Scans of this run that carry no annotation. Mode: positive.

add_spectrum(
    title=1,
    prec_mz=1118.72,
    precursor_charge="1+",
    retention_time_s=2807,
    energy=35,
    m_z=np.array([542.12,622.11,746.18,824.57,924.55,956.61,959.67,981.69,1002.83,1006.76,1011.03,1050.24,1072.31,1081.22,1082.08,1083.88,1087.36,1089.97]),
    I=np.array([21,24,30,16,24,24,62,18,37,27,91,30,79,45,15,90,22,100])
)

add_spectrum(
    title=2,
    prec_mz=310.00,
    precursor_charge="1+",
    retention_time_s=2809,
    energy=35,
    m_z=np.array([175.01,176.99,202.01,204.05,208.10,209.10,244.03,245.23,246.07,247.08,267.91,281.99]),
    I=np.array([3,6,10,20,5,5,29,7,54,9,54,100])
)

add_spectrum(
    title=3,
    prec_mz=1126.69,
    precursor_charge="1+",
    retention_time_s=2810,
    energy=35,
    m_z=np.array([996.65,997.62,1040.67,1067.52,1068.62,1098.75,1107.64,1108.64]),
    I=np.array([6,6,4,90,100,4,18,28])
)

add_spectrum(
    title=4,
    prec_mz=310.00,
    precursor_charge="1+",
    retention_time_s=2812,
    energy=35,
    m_z=np.array([176.98,202.07,204.06,208.06,209.08,211.14,240.04,244.05,245.19,246.06,247.07,267.42,268.02,281.97]),
    I=np.array([5,9,19,5,5,3,3,31,7,57,8,4,52,100])
)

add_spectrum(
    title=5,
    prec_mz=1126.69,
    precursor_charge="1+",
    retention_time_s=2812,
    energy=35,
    m_z=np.array([996.58,997.68,1040.65,1066.87,1067.66,1068.59,1098.72,1107.59,1108.66]),
    I=np.array([6,6,3,13,67,100,4,17,29])
)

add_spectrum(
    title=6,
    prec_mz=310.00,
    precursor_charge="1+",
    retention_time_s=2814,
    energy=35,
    m_z=np.array([177.12,202.09,204.01,208.06,209.17,211.15,244.03,245.22,246.06,247.15,267.91,281.97]),
    I=np.array([5,10,19,4,6,3,28,7,54,8,55,100])
)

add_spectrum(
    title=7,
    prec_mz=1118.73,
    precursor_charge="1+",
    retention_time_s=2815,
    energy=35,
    m_z=np.array([636.49,665.22,832.65,859.07,877.87,879.02,883.51,943.11,947.12,960.48,965.40,973.88,1050.82,1082.96,1085.73,1091.35,1100.42,1119.04]),
    I=np.array([39,35,43,22,58,36,21,30,44,70,23,37,100,34,58,37,72,22])
)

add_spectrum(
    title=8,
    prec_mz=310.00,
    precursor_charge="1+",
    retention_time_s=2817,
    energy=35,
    m_z=np.array([175.11,177.08,202.06,203.97,208.10,209.10,211.14,244.03,245.19,246.08,247.06,267.93,282.01]),
    I=np.array([4,5,10,21,4,7,4,32,7,62,9,56,100])
)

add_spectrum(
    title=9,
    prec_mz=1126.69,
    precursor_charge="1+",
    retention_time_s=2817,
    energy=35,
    m_z=np.array([996.59,997.58,1040.69,1066.56,1067.63,1068.60,1098.61,1107.71,1108.65]),
    I=np.array([6,7,4,10,78,100,4,16,26])
)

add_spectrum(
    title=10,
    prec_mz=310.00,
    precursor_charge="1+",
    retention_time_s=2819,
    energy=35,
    m_z=np.array([177.04,202.09,203.99,208.09,209.07,211.05,244.05,245.20,246.06,247.12,267.95,282.00]),
    I=np.array([5,8,18,4,5,4,29,8,55,8,53,100])
)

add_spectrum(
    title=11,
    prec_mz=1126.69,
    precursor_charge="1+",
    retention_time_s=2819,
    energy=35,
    m_z=np.array([996.62,997.68,1039.64,1066.87,1067.69,1068.64,1097.62,1107.68,1108.73]),
    I=np.array([7,4,4,16,100,73,3,27,21])
)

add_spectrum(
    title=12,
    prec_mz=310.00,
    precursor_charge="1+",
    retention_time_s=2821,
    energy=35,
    m_z=np.array([177.04,201.99,204.01,208.08,209.09,211.13,244.06,245.18,246.07,247.06,267.91,282.00]),
    I=np.array([5,9,19,5,7,3,32,7,56,8,54,100])
)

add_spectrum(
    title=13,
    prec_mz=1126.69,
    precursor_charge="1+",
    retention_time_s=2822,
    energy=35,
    m_z=np.array([996.72,997.73,1040.66,1066.86,1067.66,1068.61,1098.67,1107.61,1108.63]),
    I=np.array([5,6,4,10,52,100,3,12,29])
)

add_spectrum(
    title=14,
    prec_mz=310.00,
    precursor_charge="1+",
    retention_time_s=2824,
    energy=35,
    m_z=np.array([174.98,176.97,202.05,204.00,208.07,209.13,211.14,239.98,244.06,245.16,246.06,247.14,267.93,282.01]),
    I=np.array([3,6,9,19,6,7,3,3,28,9,56,8,54,100])
)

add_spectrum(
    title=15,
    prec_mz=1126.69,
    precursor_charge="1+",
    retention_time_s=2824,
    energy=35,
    m_z=np.array([996.64,997.60,1039.69,1040.70,1067.10,1067.74,1068.65,1097.80,1098.70,1107.65,1108.66]),
    I=np.array([7,7,3,4,28,72,100,3,4,22,29])
)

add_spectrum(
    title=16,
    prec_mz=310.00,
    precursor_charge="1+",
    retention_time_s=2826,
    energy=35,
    m_z=np.array([177.10,201.98,203.98,208.09,209.11,211.08,244.03,245.10,246.05,247.13,268.02,281.99]),
    I=np.array([7,9,20,5,5,3,29,6,60,8,57,100])
)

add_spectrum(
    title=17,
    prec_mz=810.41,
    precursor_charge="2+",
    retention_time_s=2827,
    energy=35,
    m_z=np.array([666.06,679.96,722.55,736.52,787.88,788.48,792.89,793.70,994.48,1065.48,1164.53,1165.56,1221.59,1222.67]),
    I=np.array([15,54,16,100,11,5,5,4,4,8,20,8,8,4])
)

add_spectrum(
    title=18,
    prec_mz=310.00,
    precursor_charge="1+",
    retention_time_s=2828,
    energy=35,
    m_z=np.array([177.09,201.98,203.97,208.07,209.13,240.00,244.04,245.20,246.07,247.16,267.92,282.01]),
    I=np.array([6,9,18,5,6,3,28,6,59,7,55,100])
)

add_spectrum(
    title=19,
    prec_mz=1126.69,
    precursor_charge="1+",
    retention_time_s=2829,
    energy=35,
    m_z=np.array([996.63,997.64,1039.78,1066.94,1067.76,1068.68,1097.60,1098.72,1107.63,1108.67]),
    I=np.array([6,6,3,13,100,86,4,4,22,26])
)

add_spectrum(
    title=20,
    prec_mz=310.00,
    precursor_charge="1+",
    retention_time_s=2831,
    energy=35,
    m_z=np.array([176.99,202.05,203.94,208.07,209.11,244.05,245.08,246.05,247.08,267.91,282.02]),
    I=np.array([5,10,19,6,7,29,7,56,8,54,100])
)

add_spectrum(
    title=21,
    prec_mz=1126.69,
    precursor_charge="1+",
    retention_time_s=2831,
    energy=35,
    m_z=np.array([996.62,997.66,1039.74,1066.10,1066.93,1067.69,1068.63,1097.60,1098.63,1107.69,1108.66]),
    I=np.array([8,5,3,3,14,100,80,4,4,23,23])
)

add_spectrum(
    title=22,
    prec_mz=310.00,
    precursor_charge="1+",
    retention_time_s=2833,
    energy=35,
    m_z=np.array([175.02,177.07,202.04,203.99,208.16,209.09,244.05,245.20,246.06,247.08,268.03,282.07]),
    I=np.array([3,6,9,19,5,6,30,7,56,8,53,100])
)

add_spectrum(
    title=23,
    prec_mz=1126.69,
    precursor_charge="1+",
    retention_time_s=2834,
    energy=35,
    m_z=np.array([996.63,997.57,1039.59,1040.62,1066.89,1067.67,1068.61,1097.70,1098.70,1107.66,1108.67]),
    I=np.array([7,6,4,4,15,84,100,3,4,23,28])
)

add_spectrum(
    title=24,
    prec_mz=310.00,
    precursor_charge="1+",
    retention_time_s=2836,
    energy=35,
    m_z=np.array([177.07,201.98,203.97,208.05,209.11,211.07,244.05,245.21,246.05,247.11,267.91,282.00]),
    I=np.array([5,9,19,6,5,3,29,8,55,9,54,100])
)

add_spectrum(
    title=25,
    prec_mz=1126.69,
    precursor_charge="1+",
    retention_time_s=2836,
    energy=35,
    m_z=np.array([996.64,997.62,1039.67,1040.64,1066.88,1067.69,1068.64,1097.62,1098.61,1107.62,1108.68]),
    I=np.array([7,7,4,4,17,99,100,4,4,26,29])
)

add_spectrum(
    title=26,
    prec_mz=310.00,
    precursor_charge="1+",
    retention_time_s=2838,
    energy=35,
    m_z=np.array([174.98,177.08,201.97,203.99,208.09,209.10,211.15,244.06,245.16,246.05,247.08,267.90,282.02]),
    I=np.array([3,5,9,20,5,6,3,29,8,56,8,55,100])
)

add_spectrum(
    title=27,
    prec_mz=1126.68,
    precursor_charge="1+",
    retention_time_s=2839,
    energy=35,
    m_z=np.array([996.62,997.59,1039.62,1040.63,1066.86,1067.75,1068.68,1097.57,1098.63,1107.77,1108.69]),
    I=np.array([6,6,3,3,14,100,82,4,4,24,24])
)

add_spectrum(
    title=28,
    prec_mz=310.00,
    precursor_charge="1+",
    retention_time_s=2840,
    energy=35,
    m_z=np.array([175.01,177.02,202.08,204.00,208.10,209.17,210.08,244.05,245.20,246.06,247.14,267.94,282.00]),
    I=np.array([3,6,9,18,5,7,3,28,6,56,9,51,100])
)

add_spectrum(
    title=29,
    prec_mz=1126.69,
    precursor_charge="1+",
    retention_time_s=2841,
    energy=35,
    m_z=np.array([865.49,996.63,997.57,1039.69,1040.61,1066.80,1067.62,1068.62,1097.67,1098.68,1107.64,1108.64]),
    I=np.array([3,7,6,4,4,15,100,99,4,3,26,26])
)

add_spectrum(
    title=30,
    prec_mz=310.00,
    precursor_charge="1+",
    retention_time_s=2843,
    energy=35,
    m_z=np.array([177.12,202.06,203.99,208.04,209.09,211.16,239.99,244.04,245.01,246.01,247.06,267.90,282.01]),
    I=np.array([6,11,20,5,7,3,4,30,6,62,10,58,100])
)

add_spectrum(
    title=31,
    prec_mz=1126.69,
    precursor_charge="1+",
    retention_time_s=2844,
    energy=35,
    m_z=np.array([996.63,997.59,1040.67,1066.75,1067.68,1068.65,1098.71,1107.62,1108.63]),
    I=np.array([6,6,4,9,79,100,4,18,30])
)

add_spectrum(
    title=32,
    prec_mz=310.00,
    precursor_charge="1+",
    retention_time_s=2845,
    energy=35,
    m_z=np.array([175.02,177.08,202.07,204.03,208.09,209.10,210.08,211.13,240.02,244.07,245.09,246.05,247.11,267.94,281.41,282.02]),
    I=np.array([3,6,10,22,5,7,4,3,3,31,8,62,9,55,7,100])
)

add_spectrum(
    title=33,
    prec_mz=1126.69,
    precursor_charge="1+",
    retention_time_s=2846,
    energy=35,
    m_z=np.array([996.64,997.61,1039.65,1067.54,1068.64,1097.65,1107.67,1108.65]),
    I=np.array([6,4,3,100,68,3,22,19])
)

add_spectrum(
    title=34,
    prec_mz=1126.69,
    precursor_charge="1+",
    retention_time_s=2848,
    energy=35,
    m_z=np.array([996.64,997.62,1039.63,1040.64,1067.12,1067.74,1068.64,1097.64,1098.74,1107.66,1108.64]),
    I=np.array([7,7,3,3,27,72,100,3,4,19,27])
)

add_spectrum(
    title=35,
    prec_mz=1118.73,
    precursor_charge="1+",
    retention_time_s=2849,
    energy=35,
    m_z=np.array([741.17,777.82,881.10,910.69,922.72,946.63,960.81,962.95,1002.47,1049.54,1050.60,1055.95,1058.06,1058.69,1071.51,1074.63,1101.71,1118.38]),
    I=np.array([21,22,21,100,20,35,30,43,65,100,61,21,23,25,21,34,21,37])
)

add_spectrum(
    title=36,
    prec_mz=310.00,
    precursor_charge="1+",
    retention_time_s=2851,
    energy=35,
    m_z=np.array([177.06,202.01,204.01,208.09,209.10,244.06,245.09,246.07,247.16,267.90,281.98]),
    I=np.array([6,10,21,5,7,30,7,60,9,53,100])
)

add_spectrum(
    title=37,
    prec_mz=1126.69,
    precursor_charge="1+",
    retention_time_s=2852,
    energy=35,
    m_z=np.array([996.60,997.65,1040.69,1066.82,1067.78,1068.67,1098.67,1107.65,1108.66]),
    I=np.array([6,6,5,13,87,100,4,17,33])
)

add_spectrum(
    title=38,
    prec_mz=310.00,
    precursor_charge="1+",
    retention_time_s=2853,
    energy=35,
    m_z=np.array([175.09,177.09,202.06,203.94,208.10,209.09,244.10,245.19,246.08,247.07,267.91,281.99]),
    I=np.array([3,6,10,21,5,6,30,7,58,9,54,100])
)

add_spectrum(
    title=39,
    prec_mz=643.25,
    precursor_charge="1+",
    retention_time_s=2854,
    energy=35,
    m_z=np.array([327.07,365.55,399.33,441.01,531.46,535.45,542.23,552.27,557.32,574.73,596.92,607.23,610.61,611.33,612.22,615.35,624.15,625.27]),
    I=np.array([4,6,9,5,10,8,7,21,16,19,12,7,14,100,5,15,6,62])
)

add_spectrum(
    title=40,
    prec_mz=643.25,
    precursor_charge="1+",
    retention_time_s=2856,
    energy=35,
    m_z=np.array([287.91,429.23,431.44,506.69,507.55,545.56,552.24,555.90,557.26,574.71,583.19,585.25,599.46,611.24,612.32,615.34,625.41]),
    I=np.array([4,3,5,6,3,4,6,5,27,9,15,5,4,100,12,16,30])
)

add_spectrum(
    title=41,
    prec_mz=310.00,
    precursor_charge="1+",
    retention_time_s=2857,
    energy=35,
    m_z=np.array([175.06,177.09,202.01,204.07,208.10,209.11,210.08,239.99,244.03,245.19,246.06,247.08,267.98,281.99]),
    I=np.array([3,5,9,18,5,6,3,3,28,8,52,9,52,100])
)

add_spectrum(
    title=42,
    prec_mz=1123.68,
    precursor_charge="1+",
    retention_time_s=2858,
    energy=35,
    m_z=np.array([994.59,1037.59,1065.62,1066.70,1095.62,1105.62]),
    I=np.array([8,4,100,4,4,24])
)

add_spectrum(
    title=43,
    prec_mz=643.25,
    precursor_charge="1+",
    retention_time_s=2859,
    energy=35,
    m_z=np.array([459.40,502.08,506.17,536.52,552.40,557.40,567.31,574.85,575.59,583.23,603.49,611.26,612.35,615.33,624.46,625.15,625.79,627.59]),
    I=np.array([7,5,12,8,7,19,5,9,5,8,6,100,8,14,6,21,11,5])
)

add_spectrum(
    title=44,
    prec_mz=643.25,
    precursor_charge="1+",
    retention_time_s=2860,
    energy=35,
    m_z=np.array([403.28,413.15,478.13,506.42,507.24,530.38,551.40,557.18,561.03,567.25,574.41,583.46,596.95,611.26,612.16,615.24,624.90,625.55]),
    I=np.array([4,6,10,10,4,5,4,36,8,8,11,5,4,100,19,24,11,16])
)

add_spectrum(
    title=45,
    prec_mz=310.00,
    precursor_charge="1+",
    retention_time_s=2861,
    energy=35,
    m_z=np.array([175.03,177.01,202.02,204.00,208.08,209.10,211.19,244.06,245.17,246.07,247.03,267.89,281.96]),
    I=np.array([3,5,10,18,5,7,3,30,8,54,8,54,100])
)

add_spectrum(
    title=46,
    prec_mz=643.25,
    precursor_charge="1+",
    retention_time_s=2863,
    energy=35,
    m_z=np.array([197.26,418.35,498.49,515.43,531.88,541.42,552.30,557.43,567.37,574.37,579.13,583.36,597.01,611.34,612.37,615.26,624.49,625.25]),
    I=np.array([7,6,5,7,8,8,9,23,8,4,5,17,5,100,10,15,12,26])
)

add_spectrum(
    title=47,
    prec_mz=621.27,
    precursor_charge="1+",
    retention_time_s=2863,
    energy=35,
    m_z=np.array([533.33,561.30,562.25,589.28,593.33]),
    I=np.array([5,100,9,10,28])
)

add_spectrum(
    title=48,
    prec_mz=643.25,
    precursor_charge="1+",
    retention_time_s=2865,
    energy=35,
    m_z=np.array([278.31,506.67,524.74,550.74,552.29,557.25,558.85,574.86,583.28,611.19,612.04,615.24,624.20,625.21]),
    I=np.array([3,5,3,4,3,20,4,6,10,100,5,23,7,14])
)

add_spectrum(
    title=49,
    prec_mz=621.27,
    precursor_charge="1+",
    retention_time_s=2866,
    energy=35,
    m_z=np.array([533.31,561.30,562.27,589.26,593.31]),
    I=np.array([5,100,8,9,27])
)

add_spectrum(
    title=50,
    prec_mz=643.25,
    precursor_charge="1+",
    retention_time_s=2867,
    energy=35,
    m_z=np.array([391.14,443.95,516.57,551.48,556.48,557.34,567.16,574.62,582.17,583.19,597.02,611.28,612.34,615.42,624.36,625.35]),
    I=np.array([3,3,5,3,4,21,4,9,3,17,3,100,14,17,11,25])
)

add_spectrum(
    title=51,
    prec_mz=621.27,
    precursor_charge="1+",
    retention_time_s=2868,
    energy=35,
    m_z=np.array([533.26,561.31,562.25,589.24,593.31]),
    I=np.array([5,100,9,10,26])
)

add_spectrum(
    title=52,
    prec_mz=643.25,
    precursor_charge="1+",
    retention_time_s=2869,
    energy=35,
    m_z=np.array([292.16,506.74,529.39,551.29,556.06,557.36,566.55,567.24,574.47,581.33,583.32,601.53,611.30,612.35,615.26,625.38,626.15,634.11]),
    I=np.array([3,10,4,7,12,27,6,3,5,5,24,3,100,3,12,20,8,4])
)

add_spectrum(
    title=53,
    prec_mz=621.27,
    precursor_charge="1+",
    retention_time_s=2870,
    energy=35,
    m_z=np.array([533.33,561.28,562.32,589.26,593.32]),
    I=np.array([5,100,8,10,28])
)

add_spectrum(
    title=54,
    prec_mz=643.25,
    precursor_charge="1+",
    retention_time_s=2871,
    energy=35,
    m_z=np.array([399.33,429.31,506.78,541.22,551.33,552.14,553.24,556.92,557.98,574.47,583.27,611.23,612.04,615.23,623.07,624.40,625.31,626.36]),
    I=np.array([4,4,3,4,3,6,7,17,4,3,18,100,12,4,4,5,10,6])
)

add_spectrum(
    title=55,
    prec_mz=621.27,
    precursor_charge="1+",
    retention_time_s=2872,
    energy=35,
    m_z=np.array([533.31,561.33,562.32,589.26,593.31]),
    I=np.array([5,100,6,10,28])
)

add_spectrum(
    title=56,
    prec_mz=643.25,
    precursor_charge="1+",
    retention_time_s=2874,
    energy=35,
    m_z=np.array([381.04,387.26,472.70,485.55,490.96,552.53,557.14,558.32,567.35,574.90,583.29,584.54,611.31,612.27,615.36,624.15,625.12,625.86]),
    I=np.array([4,4,3,4,8,6,25,4,9,6,17,3,100,9,10,4,8,6])
)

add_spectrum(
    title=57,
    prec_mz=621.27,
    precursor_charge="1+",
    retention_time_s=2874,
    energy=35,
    m_z=np.array([533.30,561.29,562.25,589.24,593.32]),
    I=np.array([5,100,6,10,29])
)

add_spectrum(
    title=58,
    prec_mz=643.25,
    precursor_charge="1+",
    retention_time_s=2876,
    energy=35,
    m_z=np.array([431.37,498.24,506.90,525.38,529.19,542.06,551.20,552.41,557.21,558.32,574.56,583.25,596.89,611.25,612.10,615.34,625.09,625.83]),
    I=np.array([8,4,10,8,5,4,5,7,30,5,9,5,7,100,8,8,18,4])
)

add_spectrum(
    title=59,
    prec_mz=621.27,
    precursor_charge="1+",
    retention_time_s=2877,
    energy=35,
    m_z=np.array([533.30,561.28,562.37,589.26,593.30]),
    I=np.array([5,100,9,9,27])
)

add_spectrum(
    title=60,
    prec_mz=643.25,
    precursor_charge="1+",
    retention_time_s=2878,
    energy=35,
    m_z=np.array([506.75,524.10,551.14,552.23,553.15,556.59,557.37,574.59,583.19,596.96,611.24,612.37,615.36,624.36,625.36,626.30,633.19]),
    I=np.array([14,3,6,8,3,4,17,9,6,5,100,6,19,12,24,6,6])
)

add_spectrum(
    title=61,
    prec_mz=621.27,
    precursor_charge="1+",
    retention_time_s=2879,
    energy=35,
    m_z=np.array([533.31,561.28,562.26,589.27,593.30]),
    I=np.array([5,100,9,10,28])
)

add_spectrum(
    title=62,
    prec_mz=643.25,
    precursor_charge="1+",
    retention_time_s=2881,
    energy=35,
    m_z=np.array([378.95,431.42,488.62,489.46,506.02,552.30,553.35,557.25,574.63,582.34,583.24,609.15,611.32,612.17,615.26,624.34,625.25,628.14]),
    I=np.array([3,9,5,4,7,10,6,23,15,3,11,4,100,6,12,5,18,3])
)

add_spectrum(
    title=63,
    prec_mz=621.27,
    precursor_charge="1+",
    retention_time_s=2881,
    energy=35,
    m_z=np.array([533.32,561.29,562.24,589.25,593.34]),
    I=np.array([5,100,8,10,28])
)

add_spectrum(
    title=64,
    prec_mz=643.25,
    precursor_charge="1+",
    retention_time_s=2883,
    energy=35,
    m_z=np.array([389.02,506.77,517.44,531.40,550.48,556.25,557.27,567.21,574.72,583.45,597.05,599.26,607.17,611.17,612.38,615.25,624.37,625.32]),
    I=np.array([5,12,5,8,6,8,41,8,15,10,16,6,7,100,10,38,12,51])
)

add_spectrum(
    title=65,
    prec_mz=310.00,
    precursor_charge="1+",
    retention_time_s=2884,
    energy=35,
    m_z=np.array([177.08,202.10,204.05,208.09,209.07,211.14,244.05,245.03,246.03,247.05,267.92,281.97]),
    I=np.array([5,10,19,6,7,3,31,5,58,8,60,100])
)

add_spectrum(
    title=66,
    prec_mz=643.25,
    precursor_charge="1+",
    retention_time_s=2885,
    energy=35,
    m_z=np.array([277.35,381.18,399.28,448.68,506.95,512.43,556.11,557.12,574.69,581.35,583.33,596.91,611.25,612.28,615.30,624.27,625.20,626.45]),
    I=np.array([4,8,5,6,11,4,9,21,12,11,12,4,100,10,15,8,25,4])
)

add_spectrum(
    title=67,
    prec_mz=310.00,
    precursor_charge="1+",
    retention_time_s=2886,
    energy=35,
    m_z=np.array([175.03,177.05,201.97,204.06,208.07,209.15,244.05,245.18,246.06,247.11,267.91,282.00]),
    I=np.array([3,5,9,18,5,6,28,7,62,10,57,100])
)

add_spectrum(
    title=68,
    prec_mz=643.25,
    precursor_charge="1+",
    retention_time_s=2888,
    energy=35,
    m_z=np.array([463.18,506.36,516.88,525.19,542.22,552.06,555.39,556.88,557.56,573.40,574.67,583.38,596.90,611.30,612.30,615.37,624.08,625.37]),
    I=np.array([4,6,4,4,4,6,5,16,13,4,9,47,9,100,18,13,9,50])
)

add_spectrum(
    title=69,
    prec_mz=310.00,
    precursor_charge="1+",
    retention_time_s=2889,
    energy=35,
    m_z=np.array([177.09,201.98,203.99,208.07,209.10,211.08,240.01,244.06,245.20,246.06,247.05,267.95,281.98]),
    I=np.array([6,9,19,6,6,3,3,31,8,58,8,53,100])
)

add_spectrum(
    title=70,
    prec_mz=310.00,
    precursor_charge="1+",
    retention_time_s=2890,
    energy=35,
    m_z=np.array([174.99,177.08,202.01,204.11,208.10,209.10,244.07,245.16,246.07,247.15,267.92,281.99]),
    I=np.array([3,5,9,17,5,5,27,9,54,8,54,100])
)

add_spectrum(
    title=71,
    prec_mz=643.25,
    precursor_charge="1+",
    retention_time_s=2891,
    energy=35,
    m_z=np.array([431.14,506.71,516.83,553.34,555.39,557.20,574.72,583.36,596.72,611.23,612.41,615.20,624.40,625.37]),
    I=np.array([4,10,3,3,10,10,10,100,6,60,5,23,10,39])
)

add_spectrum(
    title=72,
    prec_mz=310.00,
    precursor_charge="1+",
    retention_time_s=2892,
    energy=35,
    m_z=np.array([176.97,201.96,203.97,208.09,209.09,210.13,211.07,239.98,244.08,245.18,246.07,247.11,267.94,282.03]),
    I=np.array([6,10,19,5,7,3,3,3,29,7,59,9,58,100])
)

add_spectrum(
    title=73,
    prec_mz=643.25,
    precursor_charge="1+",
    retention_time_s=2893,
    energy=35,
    m_z=np.array([506.73,555.47,557.23,574.53,583.33,588.12,596.98,611.25,612.19,615.34,624.85,625.50]),
    I=np.array([8,16,7,10,100,3,5,30,4,19,6,9])
)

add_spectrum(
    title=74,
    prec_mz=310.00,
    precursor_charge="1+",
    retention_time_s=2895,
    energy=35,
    m_z=np.array([176.99,202.00,203.99,208.05,209.09,211.14,240.01,244.03,245.26,246.05,247.11,267.95,282.01]),
    I=np.array([5,10,18,6,6,4,3,31,7,58,9,57,100])
)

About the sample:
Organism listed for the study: Hevea brasiliensis
MS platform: LTQ-FT (Thermo Fisher Scientific)
Sample: organism: Hevea brasiliensis; isolate: KDRI2022_MSR1_SSP002; tissue: leaf
Project: Hevea brasiliensis leaf metabolite analysis
